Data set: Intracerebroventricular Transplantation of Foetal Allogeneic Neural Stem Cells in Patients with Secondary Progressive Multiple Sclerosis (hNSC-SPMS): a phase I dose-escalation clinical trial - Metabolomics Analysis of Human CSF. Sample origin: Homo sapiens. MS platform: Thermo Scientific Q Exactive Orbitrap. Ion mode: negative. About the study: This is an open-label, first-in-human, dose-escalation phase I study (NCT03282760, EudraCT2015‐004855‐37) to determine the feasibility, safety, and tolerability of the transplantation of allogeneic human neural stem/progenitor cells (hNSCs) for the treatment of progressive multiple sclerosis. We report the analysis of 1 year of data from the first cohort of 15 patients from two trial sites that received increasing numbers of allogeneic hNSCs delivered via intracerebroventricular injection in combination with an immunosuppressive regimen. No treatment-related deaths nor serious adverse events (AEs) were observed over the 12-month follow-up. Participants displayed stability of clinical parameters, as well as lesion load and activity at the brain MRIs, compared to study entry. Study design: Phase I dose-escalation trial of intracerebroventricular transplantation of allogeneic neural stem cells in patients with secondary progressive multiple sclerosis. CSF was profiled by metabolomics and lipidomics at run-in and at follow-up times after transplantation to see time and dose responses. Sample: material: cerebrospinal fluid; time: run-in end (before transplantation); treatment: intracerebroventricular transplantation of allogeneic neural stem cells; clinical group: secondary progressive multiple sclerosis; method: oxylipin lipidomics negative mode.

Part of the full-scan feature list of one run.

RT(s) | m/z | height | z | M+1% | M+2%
334 | 723.1277 | 1.0e5 | 1 | 67 | 44
334 | 721.1297 | 9.5e4 | - | - | -
334 | 785.0929 | 8.7e4 | 1 | 53 | 41
334 | 649.0351 | 7.3e4 | 1 | 47 | -
334 | 722.1306 | 7.1e4 | - | - | -
334 | 239.4448 | 3.6e4 | - | - | -
334 | 150.9878 | 2.8e4 | - | - | -
334 | 757.1297 | 2.0e4 | - | - | -
334 | 490.9964 | 2.7e5 | 1 | 34 | 26
334 | 734.0965 | 1.2e5 | 1 | 63 | 61
334 | 457.3174 | 6.4e4 | 1 | 24 | -
334 | 755.1330 | 5.2e4 | - | - | -
334 | 775.1477 | 4.9e4 | 1 | 66 | 45
334 | 775.1842 | 4.3e4 | 1 | 70 | 55
334 | 163.0606 | 4.3e4 | - | - | -
334 | 641.1078 | 4.2e4 | 1 | 43 | -
334 | 759.1145 | 3.4e4 | 1 | 75 | -
334 | 627.0560 | 3.4e4 | - | - | -
334 | 654.0891 | 2.9e4 | - | - | -
334 | 740.1220 | 2.2e4 | - | - | -
334 | 761.1328 | 2.8e5 | 1 | 60 | 48
334 | 658.0482 | 4.7e4 | 1 | 57 | -
334 | 525.0785 | 3.6e4 | - | - | -
334 | 748.1469 | 3.5e4 | 1 | 56 | 56
334 | 628.0563 | 2.3e4 | - | - | -
334 | 480.3094 | 2.2e4 | - | - | -
335 | 112.9843 | 2.6e5 | - | - | -
335 | 657.0469 | 6.8e4 | - | - | -
335 | 611.1148 | 5.7e4 | 1 | 59 | 27
335 | 473.3067 | 2.0e4 | - | - | -
335 | 185.1176 | 4.4e4 | - | - | -
335 | 474.1920 | 4.1e4 | - | - | -
335 | 199.1333 | 4.1e4 | - | - | -
335 | 257.1758 | 3.2e4 | - | - | -
335 | 199.0971 | 2.4e4 | - | - | -
335 | 474.1613 | 2.2e4 | - | - | -
335 | 469.1615 | 2.1e4 | - | - | -
336 | 139.0058 | 9.4e4 | - | - | -
336 | 103.0387 | 8.1e4 | - | - | -
336 | 429.1952 | 8.1e4 | 1 | 38 | -
336 | 171.1018 | 6.1e4 | - | - | -
336 | 463.2341 | 6.0e4 | - | - | -
336 | 585.5105 | 5.7e4 | 1 | 41 | -
336 | 659.5474 | 5.3e4 | - | - | -
336 | 421.0299 | 5.3e4 | - | - | -
336 | 242.1759 | 4.2e4 | - | - | -
336 | 157.0860 | 4.0e4 | - | - | -
336 | 510.0100 | 3.5e4 | - | - | -
336 | 538.1857 | 3.1e4 | - | - | -
336 | 397.2361 | 2.8e4 | - | - | -
336 | 511.0076 | 2.2e4 | - | - | -
336 | 729.0869 | 2.2e4 | - | - | -
336 | 412.1925 | 2.0e4 | - | - | -
336 | 171.0656 | 2.0e4 | - | - | -
336 | 493.0695 | 3.1e5 | 1 | 37 | 27
336 | 537.1141 | 2.1e5 | 1 | 53 | 34
336 | 375.0245 | 1.9e5 | - | - | -
336 | 323.2207 | 7.9e4 | - | - | -
336 | 470.1978 | 6.8e4 | 1 | 33 | -
336 | 451.0583 | 6.1e4 | - | - | -
336 | 519.1034 | 4.8e4 | 1 | 40 | -
336 | 573.0903 | 4.8e4 | - | - | -
336 | 583.1190 | 4.7e4 | - | - | -
336 | 515.0518 | 3.4e4 | - | - | -
336 | 407.2653 | 1.1e5 | 1 | 26 | -
336 | 269.2124 | 1.1e5 | - | - | -
336 | 667.5334 | 7.1e4 | - | - | -
336 | 505.1494 | 5.0e4 | - | - | -
336 | 504.1509 | 4.9e4 | - | - | -
336 | 187.0969 | 4.4e4 | - | - | -
336 | 418.9596 | 4.0e4 | - | - | -
336 | 501.1515 | 3.9e4 | - | - | -
336 | 472.1603 | 3.6e4 | - | - | -
336 | 575.0878 | 3.5e4 | - | - | -
337 | 303.2330 | 2.3e5 | - | - | -
337 | 253.2171 | 2.0e5 | - | - | -
337 | 213.1491 | 5.9e4 | - | - | -
337 | 115.0388 | 5.6e4 | - | - | -
337 | 101.9324 | 4.3e4 | - | - | -
337 | 639.1274 | 2.0e5 | - | - | -
337 | 460.8464 | 1.5e5 | - | - | -
337 | 145.0495 | 7.6e4 | - | - | -
338 | 565.1645 | 3.0e5 | 1 | 51 | -
338 | 431.1232 | 2.0e5 | - | - | -
338 | 241.2169 | 1.4e5 | - | - | -
338 | 550.1313 | 1.3e5 | - | - | -
338 | 653.0873 | 1.2e5 | - | - | -
338 | 643.0851 | 9.6e4 | - | - | -
338 | 120.9595 | 8.8e4 | - | - | -
338 | 351.2518 | 6.6e4 | - | - | -
338 | 599.0779 | 2.9e5 | - | - | -
338 | 339.0022 | 2.6e5 | - | - | -
338 | 393.0702 | 2.4e5 | - | - | -
338 | 115.4047 | 2.4e5 | - | - | -
338 | 208.9755 | 2.2e5 | - | - | -
338 | 549.1311 | 2.1e5 | - | - | -
338 | 120.8254 | 2.0e5 | - | - | -
338 | 529.1040 | 1.8e5 | - | - | -
338 | 461.3930 | 1.7e5 | - | - | -
338 | 633.0568 | 1.5e5 | - | - | -
